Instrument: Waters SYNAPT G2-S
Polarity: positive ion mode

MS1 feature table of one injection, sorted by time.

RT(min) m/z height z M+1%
2.34 760.203 2.8e3 - -
2.34 834.222 1.8e3 - -
2.37 947.266 1.5e3 - -
2.37 835.222 1.1e3 - -
2.37 980.257 1.2e3 - -
2.37 873.248 1.5e3 - -
2.43 230.244 1.0e3 - -
2.47 316.242 1.6e4 1 19
2.47 372.303 9.3e3 1 20
2.47 344.272 5.5e3 - -
2.47 240.228 1.2e3 - -
2.48 288.211 6.5e3 1 17
2.48 345.274 1.2e3 - -
2.49 160.046 1.9e3 1 14
2.49 98.974 1.4e3 - -
2.50 78.984 1.5e3 - -
2.51 249.071 3.1e3 - -
2.52 149.024 2.1e3 - -
2.54 684.192 1.4e3 - -
2.55 346.172 9.6e2 - -
2.56 908.243 1.1e3 - -
2.56 237.020 1.0e3 - -
2.57 191.070 1.1e3 - -
2.63 135.008 3.0e3 - -
2.67 1024.282 9.2e2 - -
2.68 982.254 1.3e3 - -
2.68 1095.297 9.3e2 - -
2.69 1021.269 9.5e2 - -
2.71 1098.298 9.8e2 1 45
2.71 1054.272 1.5e3 - -
2.72 949.262 1.1e3 - -
2.73 1056.272 1.7e3 1 82
2.74 1096.298 1.3e3 1 107
2.74 1095.299 1.1e3 - -
2.79 983.259 9.6e2 - -
2.81 948.272 9.2e2 - -
2.82 875.245 9.8e2 - -
2.83 1096.306 1.2e3 - -
2.83 980.263 9.5e2 - -
2.85 1130.289 1.7e3 1 71
2.87 1169.313 9.5e2 - -
2.87 1128.289 1.5e3 - -
2.87 949.262 1.3e3 - -
2.88 1097.299 1.1e3 - -
2.88 1170.316 1.2e3 - -
2.90 1129.291 1.6e3 - -
2.90 1171.314 1.3e3 1 69
2.91 983.252 1.0e3 1 48
2.94 947.254 1.1e3 - -
2.94 1023.269 1.1e3 - -
2.99 1097.298 1.1e3 - -
3.00 834.219 2.1e3 - -
3.00 486.492 1.0e3 - -
3.01 761.203 1.4e3 - -
3.01 907.226 1.2e3 - -
3.02 832.220 3.0e3 - -
3.02 759.204 3.1e3 - -
3.03 948.264 1.5e3 - -
3.03 1023.280 1.5e3 1 62
3.04 950.261 1.0e3 1 47
3.05 458.462 1.6e3 - -
3.05 875.247 1.2e3 - -
3.05 983.253 1.0e3 - -
3.05 873.247 1.9e3 - -
3.11 949.264 1.5e3 - -
3.13 874.247 1.3e3 - -
3.14 1055.283 1.2e3 - -
3.17 304.293 4.3e3 - -
3.18 1129.295 1.1e3 - -
3.19 833.221 2.5e3 - -
3.19 305.297 1.3e3 - -
3.19 486.492 1.2e3 1 39
3.19 1057.277 9.3e2 1 62
3.24 947.264 1.8e3 - -
3.24 1097.298 9.6e2 - -
3.27 948.265 1.5e3 - -
3.28 1022.287 1.3e3 - -
3.35 612.169 1.9e3 - -
3.35 1097.303 1.1e3 - -
3.37 948.274 1.1e3 - -
3.37 1128.297 9.4e2 - -
3.40 685.188 3.6e3 - -
3.42 1021.281 1.4e3 - -
3.45 950.264 9.1e2 1 58
3.48 874.250 1.4e3 - -
3.48 1023.283 1.3e3 1 33
3.48 799.230 1.0e3 1 73
3.48 214.249 9.4e2 - -
3.48 982.264 1.1e3 - -
3.49 610.171 4.0e3 - -
3.49 1022.284 1.3e3 - -
3.50 875.247 1.3e3 - -
3.51 1097.299 1.0e3 - -
3.51 1022.281 1.3e3 - -
3.52 947.264 1.6e3 - -
3.52 687.186 1.4e3 - -
3.55 1095.299 1.3e3 - -
3.55 499.144 1.0e3 1 20
3.57 686.186 2.9e3 - -
3.57 611.171 2.4e3 - -
3.57 1054.273 1.6e3 - -
3.58 251.029 6.4e3 1 13
3.58 458.462 1.7e3 - -
3.58 983.252 1.1e3 - -
3.62 372.303 1.1e3 - -
3.62 1056.260 9.5e2 - -
3.65 980.257 2.0e3 - -
3.66 907.239 2.1e3 - -
3.68 759.205 3.8e3 - -
3.68 1056.273 1.9e3 - -
3.68 909.238 1.3e3 1 16
3.69 1055.274 1.8e3 - -
3.69 983.255 1.2e3 - -
3.70 332.324 2.8e4 - -
3.70 758.205 5.3e3 - -
3.70 304.293 4.5e3 - -
3.70 907.240 2.5e3 - -
3.70 536.153 1.7e3 - -
3.70 1128.291 1.3e3 1 46
3.70 284.325 1.0e3 - -
3.70 684.188 5.4e3 - -
3.71 832.222 3.7e3 1 77
3.71 906.239 2.8e3 - -
3.71 1054.273 1.9e3 - -
3.72 760.204 3.6e3 - -
3.74 908.238 2.2e3 - -
3.75 1057.273 1.3e3 1 58
3.75 361.358 1.9e3 1 22
3.75 980.257 2.6e3 - -
3.86 834.221 2.5e3 - -
3.86 116.998 1.7e3 - -
3.86 191.070 1.2e3 - -
3.87 316.242 1.0e3 1 21
3.87 160.046 2.0e3 - -
3.87 1129.290 1.4e3 1 108
3.88 761.203 1.6e3 - -
3.88 835.221 1.4e3 - -
3.89 537.152 9.6e2 - -
3.91 1129.292 1.2e3 - -
3.91 333.328 6.8e3 - -
3.91 982.253 2.4e3 - -
3.91 981.257 2.1e3 - -
3.92 1056.273 1.8e3 - -
3.94 1131.294 9.8e2 - -
3.96 360.355 6.7e3 - -
3.96 1130.292 1.5e3 - -
4.05 835.220 1.1e3 - -
4.06 983.257 1.1e3 - -
4.09 982.256 1.8e3 1 41
4.12 305.297 1.1e3 - -
4.13 833.222 2.4e3 - -
4.17 537.154 1.0e3 - -
4.18 874.248 1.1e3 - -
4.20 982.246 1.1e3 - -
4.27 284.325 9.4e2 1 29
4.27 1021.280 1.3e3 - -
4.32 982.256 1.6e3 - -
4.32 949.262 1.4e3 - -
4.33 907.240 2.0e3 - -
4.33 1054.272 1.3e3 - -
4.33 799.233 1.2e3 - -
4.34 1097.295 1.0e3 - -
4.35 1023.280 1.4e3 - -
4.40 1096.301 1.3e3 - -
4.40 1129.290 9.7e2 - -
4.41 874.256 9.3e2 - -
4.43 1022.281 1.4e3 - -
4.44 1097.298 1.1e3 - -
4.44 873.248 1.9e3 - -
4.52 1022.282 1.4e3 - -
4.55 160.046 1.8e3 - -
4.55 875.246 1.2e3 - -
4.57 949.274 9.4e2 - -
4.61 1054.273 1.4e3 - -
4.61 909.238 1.2e3 - -
4.61 612.169 1.6e3 - -
4.61 1097.300 1.2e3 - -
4.63 832.222 3.0e3 - -
4.63 873.256 1.1e3 - -
4.64 949.264 1.6e3 - -
4.64 1129.292 1.2e3 - -
4.70 982.264 1.2e3 - -
4.74 982.255 1.9e3 - -
4.74 141.034 9.9e2 - -
4.77 980.265 1.0e3 - -
4.77 236.058 2.7e3 1 16
4.77 948.265 1.6e3 - -
4.78 1055.273 1.5e3 - -
4.78 1095.301 9.3e2 - -
4.79 261.055 1.3e3 - -
4.79 1130.290 1.0e3 - -
4.81 981.247 1.1e3 - -
4.81 906.238 2.1e3 - -
4.81 947.264 1.9e3 - -
4.86 833.222 2.6e3 - -
4.87 907.240 1.9e3 - -
4.89 948.265 1.5e3 - -
4.95 687.190 9.9e2 - -
4.96 514.523 1.8e3 - -
4.96 906.245 1.8e3 - -
4.97 874.254 1.2e3 - -
4.98 237.054 9.2e2 - -
4.98 1022.275 1.1e3 - -
5.02 949.264 1.4e3 - -
5.02 983.255 9.5e2 - -
5.04 687.185 1.2e3 1 18
5.04 1054.279 1.0e3 - -
5.04 334.331 1.0e3 - -
5.07 1023.280 1.3e3 - -
5.09 874.247 1.4e3 - -
5.13 799.229 1.1e3 1 39
5.13 1097.303 9.4e2 - -
5.13 1056.273 1.1e3 - -
5.20 1023.283 1.1e3 - -
5.26 235.056 2.2e4 - -
5.26 237.054 9.8e2 - -
5.26 909.236 9.2e2 - -
5.26 249.071 3.9e3 - -
5.29 284.326 1.0e3 - -
5.32 1021.281 1.3e3 - -
5.32 948.264 1.5e3 - -
5.33 237.055 1.2e3 - -
5.37 1054.275 1.0e3 - -
5.43 948.270 1.3e3 - -
5.43 982.261 1.0e3 - -
5.43 875.248 1.1e3 - -
5.49 1055.272 1.3e3 - -
5.50 981.261 1.2e3 - -
5.53 909.239 9.2e2 - -
5.54 949.265 1.2e3 - -
5.54 1023.282 9.9e2 - -
5.54 948.273 1.2e3 - -
5.59 759.205 2.5e3 1 64
5.65 1055.274 1.0e3 - -
5.66 191.070 1.2e3 - -
5.71 1022.283 1.1e3 1 84
5.72 1021.283 1.1e3 - -
5.75 834.226 1.1e3 - -
5.76 336.095 9.9e2 - -
5.77 949.265 1.2e3 1 31
5.77 835.221 9.2e2 - -
5.78 1055.275 1.1e3 - -
5.90 906.239 1.7e3 - -
5.92 982.255 1.2e3 1 32
5.92 875.246 1.0e3 - -
5.95 1097.298 9.4e2 - -
6.00 908.238 1.4e3 - -
6.00 1021.281 9.8e2 - -
6.01 949.273 1.0e3 - -
6.01 1055.272 1.0e3 1 97
6.08 835.221 9.9e2 - -
6.10 833.222 1.6e3 - -
6.10 907.238 1.3e3 - -
6.14 834.226 1.0e3 - -
6.15 947.263 1.2e3 - -
6.18 833.231 9.4e2 - -
6.18 1021.287 9.4e2 - -
6.23 980.255 1.1e3 - -
6.24 948.266 1.2e3 - -
6.26 834.220 1.4e3 - -
6.34 947.264 1.0e3 - -
6.35 761.203 1.1e3 - -
6.42 305.296 1.1e3 - -
6.42 947.257 1.1e3 - -
6.46 982.259 1.0e3 - -
6.50 947.264 1.1e3 - -
6.53 907.244 9.2e2 - -
6.56 686.185 1.4e3 - -
6.57 284.326 9.8e2 - -
6.57 948.265 9.7e2 - -
6.62 906.239 1.2e3 - -
6.73 908.237 1.0e3 - -
6.73 906.238 1.4e3 - -
6.80 948.266 9.7e2 - -
6.81 834.220 1.2e3 - -
6.83 685.190 1.5e3 - -
6.83 907.237 1.1e3 - -
6.85 908.239 9.6e2 - -
6.90 947.263 9.3e2 - -
6.93 907.239 1.2e3 - -
6.94 191.069 1.2e3 - -
6.94 833.223 1.3e3 - -
6.96 610.170 1.1e3 - -
7.08 833.221 1.4e3 - -
7.15 346.172 1.4e3 - -
7.17 514.525 9.5e2 - -
7.24 236.058 1.7e3 - -
7.25 833.223 1.4e3 - -
7.30 759.203 1.2e3 - -
7.34 1000.577 1.7e3 - -
7.40 464.273 1.7e5 1 26
7.40 500.293 9.3e4 1 26
7.40 482.283 4.2e4 1 26
7.40 517.319 1.2e4 1 32
7.40 999.578 1.1e4 1 53
7.40 538.248 9.2e3 1 31
7.40 1016.604 4.3e3 1 58
7.40 522.274 3.9e3 1 31
7.40 339.261 2.5e3 1 29
7.40 1037.532 1.0e3 1 103
7.40 1050.660 9.2e2 1 75
7.41 1033.630 2.7e3 1 52
7.41 1021.560 1.0e3 1 64
7.41 560.229 9.2e2 - -
7.49 832.221 1.4e3 - -
7.60 907.237 9.4e2 1 68
7.64 458.462 1.1e3 - -
7.71 834.221 1.1e3 1 48
7.76 346.172 1.5e3 - -
7.79 759.205 1.5e3 - -
7.95 906.240 1.1e3 - -
8.00 361.087 9.9e2 - -
8.00 249.071 4.8e3 1 18
8.04 191.069 1.4e3 - -
8.06 361.358 1.0e3 - -
8.13 129.034 9.5e2 - -
8.16 411.102 1.2e3 1 22
8.16 907.239 9.6e2 - -
8.17 141.034 1.0e3 - -
8.27 832.226 9.2e2 - -
8.32 760.203 1.2e3 - -
8.35 685.189 1.2e3 1 24
8.46 115.019 9.4e2 - -
8.48 760.203 1.1e3 - -
8.54 191.070 1.3e3 - -
8.54 832.222 1.3e3 1 32
8.66 551.328 1.2e3 1 43
8.68 357.271 8.0e3 1 23
8.68 410.318 1.4e3 1 26
8.71 1048.594 2.1e3 1 54
8.71 533.314 3.3e4 1 29
8.71 498.278 1.5e4 1 27
8.71 337.246 2.6e3 1 23
8.71 1082.645 1.3e3 1 62
8.71 462.258 3.2e4 1 29
8.71 516.288 2.8e4 1 24
8.71 480.267 1.1e4 1 31
8.71 554.242 4.9e3 1 31
8.72 538.269 2.1e3 1 28
8.74 518.281 1.1e3 - -
8.75 464.251 1.0e3 - -
8.77 982.617 1.1e3 1 57
8.82 414.292 8.3e4 1 25
8.82 432.302 3.4e4 1 24
8.82 450.312 1.7e4 1 26
8.82 488.267 5.0e3 1 35
8.82 339.261 3.3e3 1 33
8.82 508.363 2.8e3 1 35
8.82 472.293 2.8e3 1 18
8.82 899.614 2.2e3 1 67
8.82 684.358 1.2e3 1 46
8.82 700.325 9.4e2 1 34
8.82 321.250 9.4e2 - -
8.87 760.203 9.4e2 - -
8.97 759.205 1.3e3 - -
8.97 361.358 9.6e2 - -
8.99 263.100 9.9e2 - -
9.05 98.974 1.8e3 - -
9.05 346.172 1.3e3 - -
9.07 115.019 1.2e3 - -
9.08 411.101 9.6e2 - -
9.15 833.222 9.9e2 1 82
9.15 129.035 9.6e2 - -
9.15 427.068 9.5e2 - -
9.31 685.188 1.2e3 - -
9.32 236.058 2.3e3 - -
9.33 833.220 1.0e3 - -
9.39 354.162 1.1e3 1 14
9.41 297.141 9.8e2 - -
9.42 427.069 1.0e3 - -
9.42 685.188 1.0e3 - -
9.54 349.106 9.7e2 - -
9.54 411.102 1.2e3 - -
9.57 336.092 1.5e3 - -
9.57 237.054 9.9e2 - -
9.62 759.205 1.2e3 - -
9.71 355.256 5.1e4 1 23
9.71 373.266 2.8e4 1 23
9.71 426.312 2.2e4 1 27
9.71 567.322 3.6e3 1 41
9.71 483.332 3.1e3 - -
9.71 391.276 3.0e3 1 33
9.71 447.241 2.1e3 1 15
9.71 319.236 1.6e3 - -
9.71 643.333 1.5e3 - -
9.71 585.333 1.0e3 - -
9.75 466.306 7.4e4 1 23
9.75 412.276 7.3e4 1 24
9.75 430.286 4.7e4 1 25
9.75 448.296 2.5e4 1 24
9.75 948.631 2.0e4 1 54
9.75 504.261 1.1e4 1 25
9.75 891.610 9.9e3 1 60
9.75 337.246 9.8e3 1 23
9.75 524.358 2.8e3 1 26
9.75 319.235 2.6e3 1 25
9.75 931.606 2.0e3 1 65
9.78 488.287 7.5e3 1 25
9.78 483.333 6.9e3 1 24
9.78 700.353 2.5e3 1 45
